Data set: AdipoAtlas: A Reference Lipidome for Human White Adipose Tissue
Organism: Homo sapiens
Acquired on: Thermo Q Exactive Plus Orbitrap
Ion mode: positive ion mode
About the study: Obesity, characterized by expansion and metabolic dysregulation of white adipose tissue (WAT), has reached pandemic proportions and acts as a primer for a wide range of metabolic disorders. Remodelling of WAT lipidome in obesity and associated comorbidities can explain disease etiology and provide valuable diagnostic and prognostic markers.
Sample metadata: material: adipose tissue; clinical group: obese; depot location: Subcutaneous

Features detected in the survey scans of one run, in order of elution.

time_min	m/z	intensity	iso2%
30.78	102.092	1.5e6	-
30.79	199.189	1.3e6	-
30.80	141.000	2.8e6	-
30.82	214.095	7.9e5	-
30.83	212.074	1.3e6	-
30.84	114.092	8.2e5	-
30.84	146.980	5.7e6	-
30.85	100.076	5.6e6	-
30.85	102.092	1.7e6	-
30.85	145.985	6.1e5	-
30.87	105.954	6.9e5	-
30.88	214.085	7.7e5	-
30.89	103.956	1.7e6	-
30.89	214.084	7.0e5	-
30.90	114.092	7.4e5	-
30.90	141.000	2.9e6	-
30.90	118.065	2.2e6	-
30.91	102.092	1.7e6	-
30.93	114.092	9.0e5	-
30.97	105.954	6.7e5	-
31.00	146.980	5.8e6	-
31.00	125.986	1.7e6	-
31.00	220.935	6.7e5	-
31.01	100.076	5.2e6	-
31.02	105.954	7.3e5	-
31.02	214.084	6.9e5	-
31.03	141.000	2.7e6	-
31.05	121.966	9.8e5	-
31.07	118.065	2.1e6	-
31.07	103.956	1.6e6	-
31.07	214.084	7.7e5	-
31.09	102.092	2.1e6	-
31.09	125.986	1.7e6	-
31.10	100.076	5.7e6	-
31.12	114.092	8.0e5	-
31.13	101.080	5.2e5	-
31.14	103.956	1.6e6	-
31.15	146.980	5.7e6	-
31.16	145.986	5.9e5	-
31.17	102.092	1.6e6	-
31.18	149.023	5.7e5	-
31.20	103.956	1.6e6	-
31.20	214.084	7.6e5	-
31.20	215.089	6.4e5	-
31.20	226.951	5.7e5	-
31.21	125.986	1.6e6	-
31.25	141.000	2.7e6	-
31.25	103.956	1.4e6	-
31.26	146.980	5.6e6	-
31.27	118.065	2.1e6	-
31.29	102.092	1.9e6	-
31.31	102.092	2.3e6	-
31.31	226.951	5.6e5	-
31.32	199.189	1.4e6	-
31.35	141.000	2.7e6	-
31.35	103.956	1.5e6	-
31.35	105.954	6.6e5	-
31.35	146.980	5.4e6	-
31.36	199.189	1.3e6	-
31.36	114.092	8.4e5	-
31.38	103.956	1.5e6	-
31.41	118.065	2.1e6	-
31.41	105.954	6.8e5	-
31.43	216.085	4.6e6	-
31.43	212.074	1.4e6	-
31.46	100.076	5.4e6	-
31.47	118.065	2.2e6	-
31.48	103.956	1.6e6	-
31.49	118.065	2.2e6	-
31.49	125.986	1.5e6	-
31.49	215.089	6.7e5	-
31.50	100.076	5.3e6	-
31.51	146.980	5.4e6	-
31.51	102.092	1.8e6	-
31.51	149.023	6.2e5	-
31.51	171.149	5.3e5	-
31.55	216.085	5.1e6	-
31.55	118.065	2.2e6	-
31.55	214.095	8.0e5	-
31.55	215.089	7.1e5	-
31.57	102.092	1.7e6	-
31.57	226.951	5.4e5	-
31.60	100.076	5.5e6	-
31.60	177.055	5.4e5	-
31.61	216.085	4.9e6	-
31.61	141.000	3.0e6	-
31.61	214.084	7.8e5	-
31.61	100.076	5.5e6	-
31.63	121.966	8.9e5	-
31.64	125.986	1.6e6	-
31.67	105.954	6.3e5	-
31.67	103.956	1.5e6	-
31.70	146.980	5.3e6	-
31.71	214.085	8.5e5	-
31.71	105.954	7.0e5	-
31.73	141.000	2.7e6	-
31.73	103.956	1.5e6	-
31.73	214.095	7.9e5	-
31.76	118.065	2.2e6	-
31.77	101.080	5.2e5	-
31.80	141.000	2.7e6	-
31.80	125.986	1.6e6	-
31.80	214.084	8.1e5	-
31.80	105.954	6.7e5	-
31.82	125.986	1.6e6	-
31.82	288.922	7.9e5	-
31.83	114.092	8.0e5	-
31.84	102.092	1.8e6	-
31.84	103.956	1.4e6	-
31.85	146.980	5.3e6	-
31.85	214.085	6.8e5	-
31.86	100.076	5.7e6	-
31.88	216.085	5.1e6	-
31.88	141.000	2.9e6	-
31.88	103.956	1.4e6	-
31.93	214.085	6.6e5	-
31.93	125.986	1.6e6	-
31.93	114.092	7.9e5	-
31.93	214.085	6.3e5	-
31.96	214.095	6.7e5	-
31.97	103.956	1.4e6	-
31.97	105.954	6.6e5	-
31.99	102.092	2.0e6	-
31.99	114.092	8.2e5	-
31.99	226.951	5.8e5	-
31.99	212.074	1.3e6	-
32.01	102.092	1.5e6	-
32.03	214.084	8.7e5	-
32.04	141.000	2.7e6	-
32.04	118.065	2.1e6	-
32.05	101.080	5.7e5	-
32.08	146.980	5.2e6	-
32.08	102.092	2.3e6	-
32.08	118.065	2.2e6	-
32.08	125.986	1.6e6	-
32.08	103.956	1.4e6	-
32.08	212.074	1.3e6	-
32.10	146.980	4.9e6	-
32.11	199.189	1.4e6	-
32.12	141.000	2.7e6	-
32.12	215.089	7.7e5	-
32.13	103.956	1.3e6	-
32.15	125.986	1.7e6	-
32.18	141.000	2.9e6	-
32.18	103.956	1.5e6	-
32.19	146.980	4.9e6	-
32.21	214.084	7.6e5	-
32.21	105.954	6.5e5	-
32.24	102.092	2.2e6	-
32.24	288.922	7.4e5	-
32.24	114.092	6.8e5	-
32.24	105.954	6.0e5	-
32.24	100.076	5.7e6	-
32.24	146.980	5.1e6	-
32.25	167.013	1.1e6	-
32.25	114.092	8.0e5	-
32.27	103.956	1.4e6	-
32.27	215.089	7.5e5	-
32.28	171.149	5.4e5	-
32.29	105.954	6.6e5	-
32.33	141.000	2.8e6	-
32.33	118.065	2.2e6	-
32.34	214.084	7.8e5	-
32.35	125.986	1.6e6	-
32.36	103.956	1.4e6	-
32.37	114.092	8.0e5	-
32.41	121.966	8.5e5	-
32.42	125.986	1.6e6	-
32.42	105.954	6.4e5	-
32.43	102.092	2.0e6	-
32.43	114.092	8.9e5	-
32.44	146.980	5.0e6	-
32.44	167.013	1.3e6	-
32.44	100.076	5.8e6	1
32.46	212.074	1.3e6	-
32.47	141.000	2.7e6	-
32.47	214.095	8.3e5	-
32.50	100.076	5.2e6	-
32.50	118.065	2.1e6	-
32.51	125.986	1.5e6	-
32.51	103.956	1.3e6	-
32.51	214.084	7.7e5	-
32.54	146.980	4.7e6	-
32.56	171.149	5.6e5	-
32.57	118.065	2.1e6	-
32.57	103.956	1.3e6	-
32.58	146.980	4.9e6	-
32.63	114.092	8.6e5	-
32.63	220.935	6.7e5	-
32.63	226.951	5.4e5	-
32.64	118.065	2.1e6	-
32.64	105.954	6.7e5	-
32.65	141.000	2.9e6	-
32.65	212.074	1.5e6	-
32.65	103.956	1.5e6	-
32.65	215.089	7.4e5	-
32.65	214.084	6.9e5	-
32.65	149.023	6.0e5	-
32.66	146.980	5.0e6	-
32.67	100.076	5.3e6	-
32.71	100.076	5.2e6	-
32.74	103.956	1.4e6	-
32.75	214.095	6.6e5	-
32.75	177.055	5.1e5	-
32.80	101.080	5.4e5	-
32.81	141.000	2.7e6	-
32.81	118.065	2.1e6	-
32.81	103.956	1.4e6	-
32.82	215.089	7.2e5	-
32.82	214.095	5.9e5	-
32.84	114.092	7.6e5	-
32.86	212.074	1.2e6	-
32.87	103.956	1.3e6	-
32.91	100.076	5.8e6	-
32.91	125.986	1.6e6	-
32.91	171.149	5.5e5	-
32.92	103.956	1.3e6	-
32.93	212.074	1.3e6	-
32.93	105.954	6.0e5	-
32.94	118.065	2.2e6	-
32.94	214.084	8.4e5	-
32.94	149.023	6.2e5	-
32.98	125.986	1.5e6	-
32.98	214.085	7.0e5	-
32.98	171.149	5.4e5	-
33.02	118.065	2.1e6	-
33.07	100.076	5.6e6	-
33.14	146.980	4.6e6	-
33.14	125.986	1.6e6	-
33.14	214.084	7.1e5	-
33.15	100.076	5.2e6	-
33.15	141.000	3.0e6	-
33.16	118.065	2.1e6	-
33.16	214.095	7.7e5	-
33.19	100.076	5.6e6	-
33.20	103.956	1.3e6	-
33.20	226.951	5.6e5	-
33.21	125.986	1.6e6	-
33.23	141.000	2.6e6	-
33.26	118.065	2.1e6	-
33.27	212.074	1.3e6	-
33.27	214.084	7.6e5	-
33.28	100.076	5.7e6	-
33.28	114.092	8.1e5	-
33.34	105.954	5.3e5	-
33.35	141.000	2.5e6	-
33.35	103.956	1.3e6	-
33.37	100.076	5.2e6	-
33.37	171.149	5.3e5	-
33.38	212.074	1.3e6	-
33.39	100.076	5.3e6	-
33.39	114.092	8.3e5	-
33.42	141.000	3.0e6	-
33.42	214.084	8.5e5	-
33.44	100.076	5.5e6	-
33.44	125.986	1.6e6	-
33.44	199.189	1.3e6	-
33.46	212.074	1.3e6	-
33.46	105.954	5.5e5	-
33.46	125.986	1.5e6	-
33.46	214.085	7.1e5	-
33.47	149.023	6.8e5	-
33.50	167.013	1.0e6	-
33.52	146.980	4.7e6	-
33.52	125.986	1.5e6	-
33.56	118.065	2.2e6	-
33.56	214.095	7.5e5	-
33.57	103.956	1.4e6	-
33.58	105.954	5.9e5	-
33.59	102.092	1.5e6	-
33.60	114.092	8.2e5	-
33.63	214.084	7.3e5	-
33.64	141.000	2.6e6	-
33.64	118.065	2.1e6	-
33.67	100.076	5.7e6	-
33.69	102.092	1.9e6	-
33.70	141.000	2.7e6	-
33.70	103.956	1.2e6	-
33.71	214.085	6.7e5	-
33.73	118.065	2.2e6	-
33.73	125.986	1.5e6	-
33.74	212.074	1.5e6	-
33.75	114.092	7.4e5	-
33.78	125.986	1.5e6	-
33.78	103.956	1.3e6	-
33.80	125.986	1.6e6	-
33.82	118.065	2.2e6	-
33.82	212.074	1.3e6	-
33.82	214.085	7.1e5	-
33.85	102.092	1.6e6	-
33.85	114.092	8.3e5	-
33.87	103.956	1.4e6	-
33.87	105.954	5.8e5	-
33.91	214.084	6.9e5	-
33.92	118.065	2.1e6	-
33.94	100.076	5.6e6	-
33.95	171.149	5.8e5	-
33.97	100.076	5.8e6	-
33.97	149.023	6.7e5	-
33.98	105.954	5.7e5	-
